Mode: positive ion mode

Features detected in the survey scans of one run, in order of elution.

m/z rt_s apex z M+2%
614.759 244 5.2e4 - -
599.780 244 4.7e4 - -
608.178 244 4.1e4 - -
744.961 244 3.3e4 2 -
594.771 244 3.2e4 - -
606.352 244 3.1e4 - -
617.757 244 3.0e4 - -
755.967 244 2.9e4 - -
754.440 244 2.6e4 2 -
506.313 244 2.5e4 - -
601.347 244 2.4e4 - -
610.152 244 2.3e4 - -
752.940 244 2.3e4 - -
752.688 244 2.2e4 2 -
507.969 244 2.1e4 - -
602.348 244 2.0e4 - -
757.198 244 1.9e4 - -
503.478 244 1.8e4 - -
511.476 244 1.8e4 - -
602.549 244 1.5e4 - -
609.572 244 5.4e4 - -
513.655 244 4.6e4 - -
762.455 244 4.5e4 - -
513.487 244 4.2e4 3 -
614.955 244 4.0e4 - -
514.314 244 3.7e4 3 -
598.166 244 3.4e4 - -
607.170 244 3.4e4 - -
626.364 244 3.0e4 - -
616.756 244 3.0e4 - -
510.647 244 2.9e4 - -
618.958 244 2.8e4 - -
763.947 244 2.8e4 - -
615.156 244 2.7e4 - -
616.158 244 2.7e4 - -
608.783 244 2.6e4 - -
598.365 244 2.5e4 - -
763.207 244 2.5e4 - -
626.562 244 2.4e4 - -
616.558 244 2.4e4 - -
615.557 244 2.2e4 - -
767.221 244 2.2e4 - -
756.221 244 2.1e4 - -
513.998 244 2.0e4 - -
611.154 244 1.8e4 - -
763.692 244 1.7e4 2 -
514.815 244 1.7e4 - -
618.556 244 1.7e4 - -
773.712 244 6.1e4 - -
772.973 244 6.1e4 - -
623.562 244 5.5e4 - -
518.153 244 4.8e4 - -
623.359 244 4.7e4 1 -
773.463 244 4.5e4 - -
612.384 244 4.4e4 - -
616.980 244 4.3e4 - -
618.380 244 4.2e4 - -
622.185 244 4.1e4 - -
522.644 244 4.1e4 - -
614.553 244 3.4e4 - -
623.758 244 3.4e4 - -
776.450 244 3.3e4 - -
766.972 244 3.2e4 - -
522.479 244 3.0e4 - -
520.167 244 2.9e4 - -
776.193 244 2.9e4 2 -
617.590 244 2.8e4 - -
614.355 244 2.7e4 - -
515.476 244 2.2e4 - -
774.952 244 2.0e4 - -
517.503 244 2.0e4 - -
505.976 244 1.5e4 - -
775.946 244 1.5e4 - -
528.989 245 6.6e4 2 -
521.653 245 6.3e4 2 -
521.822 245 6.1e4 3 -
627.184 245 5.4e4 1 -
629.997 245 5.4e4 - -
784.966 245 5.1e4 - -
520.822 245 5.1e4 3 -
632.367 245 4.9e4 - -
619.180 245 4.6e4 - -
630.988 245 4.2e4 - -
626.779 245 4.0e4 - -
527.672 245 3.9e4 - -
517.986 245 3.7e4 - -
524.665 245 3.4e4 - -
634.367 245 3.3e4 - -
529.815 245 3.3e4 3 -
520.653 245 3.2e4 - -
632.164 245 3.2e4 1 -
635.368 245 3.1e4 - -
785.220 245 3.0e4 - -
518.984 245 2.9e4 - -
615.975 245 2.8e4 - -
787.457 245 2.8e4 - -
787.203 245 2.8e4 - -
774.215 245 2.3e4 - -
786.205 245 2.2e4 - -
785.957 245 2.2e4 - -
632.765 245 2.2e4 - -
775.201 245 1.8e4 - -
758.460 245 1.6e4 - -
784.723 245 6.6e4 - -
783.977 245 6.2e4 - -
532.828 245 5.9e4 - -
525.491 245 5.6e4 - -
527.511 245 5.2e4 - -
634.593 245 4.7e4 - -
639.794 245 4.5e4 - -
632.566 245 3.8e4 - -
526.151 245 3.7e4 2 -
536.827 245 3.5e4 3 -
788.986 245 3.1e4 - -
798.206 245 3.0e4 - -
798.468 245 2.7e4 - -
636.367 245 2.3e4 - -
532.661 245 6.6e4 - -
635.789 245 6.6e4 - -
536.328 245 6.2e4 3 -
795.733 245 6.0e4 - -
534.846 245 5.6e4 - -
535.014 245 5.4e4 - -
641.373 245 5.0e4 - -
533.659 245 4.6e4 - -
525.324 245 4.4e4 3 -
648.598 245 4.3e4 - -
532.173 245 4.2e4 - -
621.185 245 4.1e4 - -
624.584 245 3.9e4 - -
532.012 245 3.7e4 - -
624.780 245 3.5e4 - -
554.323 245 3.2e4 - -
537.659 245 3.0e4 - -
642.576 245 2.9e4 - -
644.171 245 2.6e4 - -
641.573 245 2.6e4 - -
525.157 245 2.4e4 - -
797.211 245 2.2e4 - -
640.773 245 2.0e4 - -
530.651 245 1.9e4 - -
644.792 246 6.1e4 - -
542.019 246 5.3e4 3 -
640.975 246 5.2e4 1 -
657.403 246 5.2e4 - -
644.392 246 5.0e4 - -
636.790 246 4.8e4 - -
539.516 246 4.7e4 - -
650.177 246 4.6e4 - -
544.495 246 4.5e4 3 -
651.977 246 4.4e4 - -
806.981 246 4.3e4 - -
636.991 246 4.2e4 - -
652.981 246 4.2e4 - -
539.171 246 3.6e4 - -
651.779 246 3.1e4 - -
633.587 246 3.0e4 - -
535.174 246 2.8e4 - -
809.473 246 2.4e4 - -
545.313 246 2.0e4 - -
653.399 246 6.7e4 - -
805.244 246 6.5e4 1 -
815.007 246 6.5e4 2 -
544.168 246 6.5e4 - -
658.784 246 5.9e4 - -
656.416 246 5.8e4 - -
649.978 246 5.8e4 - -
647.611 246 5.7e4 - -
638.800 246 5.2e4 - -
539.998 246 5.2e4 3 -
817.735 246 5.1e4 - -
817.000 246 5.0e4 - -
540.996 246 5.0e4 - -
666.212 246 4.2e4 - -
645.797 246 4.2e4 - -
658.383 246 4.0e4 - -
642.390 246 3.9e4 - -
547.167 246 3.7e4 - -
660.784 246 3.6e4 - -
650.380 246 3.6e4 - -
548.665 246 3.5e4 2 -
649.774 246 3.4e4 - -
560.677 246 3.2e4 - -
555.318 246 3.1e4 - -
654.179 246 3.0e4 - -
535.330 246 2.8e4 - -
650.777 246 2.5e4 - -
820.222 246 2.5e4 - -
810.992 246 2.5e4 2 -
646.575 246 2.1e4 - -
554.023 246 6.7e4 - -
826.012 246 6.5e4 2 -
667.007 246 6.4e4 - -
559.325 246 6.2e4 - -
662.203 246 5.1e4 - -
658.583 246 4.7e4 1 -
549.346 246 4.6e4 2 -
828.743 246 4.6e4 - -
555.841 246 4.3e4 - -
658.982 246 4.2e4 - -
546.521 246 4.1e4 2 -
661.985 246 4.0e4 - -
568.179 246 3.5e4 - -
669.588 246 3.4e4 - -
828.993 246 3.4e4 - -
561.824 246 2.9e4 - -
556.322 246 2.8e4 - -
552.818 246 2.7e4 - -
668.990 246 2.6e4 - -
659.182 246 2.6e4 - -
538.329 246 2.5e4 - -
838.260 247 6.4e4 2 -
661.414 247 6.4e4 - -
670.223 247 5.9e4 - -
837.018 247 5.8e4 2 -
667.588 247 5.6e4 - -
566.504 247 5.5e4 3 -
671.006 247 5.5e4 - -
667.387 247 5.0e4 1 -
674.022 247 4.8e4 - -
650.996 247 4.7e4 - -
839.010 247 4.4e4 - -
665.215 247 4.3e4 - -
667.789 247 4.2e4 1 -
559.668 247 4.0e4 - -
839.750 247 4.0e4 - -
654.603 247 4.0e4 - -
557.347 247 3.6e4 - -
562.823 247 3.1e4 2 -
567.327 247 3.0e4 - -
671.389 247 2.0e4 - -
570.181 247 5.8e4 2 -
848.023 247 5.3e4 - -
679.025 247 5.1e4 - -
561.180 247 5.0e4 - -
849.267 247 5.0e4 2 -
675.812 247 5.0e4 - -
680.017 247 5.0e4 - -
562.527 247 4.7e4 - -
676.393 247 4.6e4 1 57
850.015 247 4.3e4 - -
670.415 247 4.2e4 - -
679.812 247 4.1e4 - -
682.828 247 3.6e4 - -
676.592 247 3.6e4 - -
840.001 247 3.4e4 - -
679.596 247 3.3e4 - -
676.191 247 3.3e4 - -
568.327 247 2.8e4 - -
569.349 247 6.6e4 3 -
570.349 247 5.5e4 3 -
569.030 247 5.3e4 - -
569.180 247 5.1e4 3 -
573.845 247 5.1e4 3 -
582.691 247 5.0e4 2 -
687.828 247 4.6e4 - -
568.533 247 4.2e4 - -
850.760 247 4.1e4 - -
685.201 247 4.1e4 - -
563.674 247 3.9e4 - -
685.399 247 3.8e4 - -
691.634 247 3.7e4 - -
577.333 247 3.7e4 - -
668.606 247 3.7e4 - -
684.998 247 3.1e4 - -
767.467 247 2.9e4 - -
567.513 247 2.9e4 - -
855.520 247 2.7e4 - -
574.828 247 2.5e4 - -
598.347 248 5.2e4 - -
859.035 248 5.0e4 2 -
860.274 248 4.6e4 2 -
575.185 248 4.5e4 - -
701.430 248 4.2e4 - -
590.198 248 3.8e4 - -
584.835 248 3.8e4 2 -
692.628 248 3.7e4 - -
693.804 248 3.7e4 - -
694.203 248 3.7e4 - -
265.163 248 3.7e4 - -
560.344 248 3.6e4 - -
583.837 248 3.5e4 - -
700.440 248 3.4e4 - -
688.402 248 3.0e4 - -
861.759 248 3.0e4 - -
575.677 248 3.0e4 - -
503.308 248 2.6e4 - -
199.125 248 2.0e4 - -
583.545 248 6.7e4 - -
699.636 248 6.6e4 - -
871.530 248 6.4e4 2 -
696.436 248 5.6e4 - -
588.519 248 5.4e4 3 -
599.348 248 4.8e4 - -
702.228 248 4.6e4 - -
582.185 248 4.0e4 - -
705.234 248 4.0e4 - -
870.040 248 3.9e4 - -
871.281 248 3.9e4 2 -
872.769 248 3.2e4 - -
702.411 248 3.2e4 - -
585.686 248 3.1e4 - -
695.406 248 2.9e4 - -
695.206 248 2.8e4 - -
589.337 248 2.8e4 - -
706.011 248 2.1e4 - -
881.299 248 6.6e4 2 -
591.048 248 6.5e4 1 -
593.375 248 6.4e4 2 -
882.791 248 6.1e4 - -
587.545 248 5.8e4 - -
882.537 248 5.6e4 - -
595.847 248 5.6e4 2 -
711.031 248 4.4e4 - -
881.044 248 4.2e4 - -
702.612 248 4.1e4 - -
711.414 248 3.8e4 - -
706.230 248 3.4e4 - -
589.024 248 3.2e4 - -
883.777 248 3.2e4 - -
709.243 248 3.2e4 - -
582.542 248 2.6e4 - -
704.012 248 2.6e4 - -
494.301 248 2.2e4 - -
717.851 248 6.3e4 - -
893.541 248 5.7e4 2 -
717.249 248 5.5e4 - -
592.199 248 5.1e4 3 -
592.695 248 4.7e4 - -
719.237 248 4.4e4 - -
600.050 248 4.2e4 - -
893.295 248 3.8e4 2 -
719.836 248 3.7e4 - -
892.055 248 3.6e4 2 -
605.849 248 3.5e4 - -
723.441 248 3.5e4 - -
582.356 248 3.4e4 - -
718.052 248 3.3e4 - -
714.434 248 3.2e4 - -
606.851 248 3.1e4 - -
603.850 248 2.9e4 - -
133.086 248 2.8e4 - -
309.191 248 2.3e4 - -
516.317 248 2.2e4 - -
899.550 248 2.1e4 - -
726.659 249 6.6e4 - -
728.444 249 6.5e4 - -
903.313 249 6.1e4 2 -
727.644 249 6.0e4 - -
904.548 249 5.2e4 2 -
605.204 249 5.0e4 - -
726.055 249 4.8e4 - -
604.369 249 4.7e4 - -
604.852 249 4.5e4 - -
599.870 249 4.3e4 - -
728.040 249 4.1e4 - -
221.138 249 4.0e4 - -
601.377 249 3.8e4 - -
612.204 249 3.8e4 - -
177.112 249 3.6e4 - -
903.059 249 3.5e4 2 -
243.152 249 3.1e4 - -
726.855 249 3.0e4 - -
525.324 249 3.0e4 - -
610.855 249 6.3e4 2 -
735.465 249 6.1e4 - -
914.567 249 5.3e4 - -
914.317 249 4.8e4 2 -
737.453 249 4.7e4 - -
915.554 249 4.3e4 2 -
734.860 249 4.1e4 - -
612.561 249 3.9e4 - -
915.805 249 3.8e4 - -
617.874 249 3.5e4 - -
618.358 249 3.2e4 2 -
621.858 249 3.0e4 - -
532.322 249 2.9e4 - -
614.857 249 2.9e4 - -
619.860 249 2.8e4 - -
738.030 249 2.7e4 - -
612.353 249 2.5e4 - -
721.421 249 2.4e4 - -
729.425 249 2.3e4 - -
620.880 249 6.4e4 3 -
744.658 249 6.1e4 1 -
618.037 249 5.8e4 - -
621.706 249 5.5e4 - -
744.269 249 5.4e4 - -
925.574 249 5.0e4 - -
626.716 249 4.6e4 2 -
925.321 249 4.3e4 - -
743.666 249 4.2e4 - -
926.815 249 3.9e4 - -
627.865 249 3.4e4 - -
620.568 249 3.3e4 - -
538.046 249 3.2e4 - -
534.762 249 3.1e4 - -
628.863 249 3.1e4 - -
914.063 249 2.7e4 - -
535.612 249 2.5e4 - -
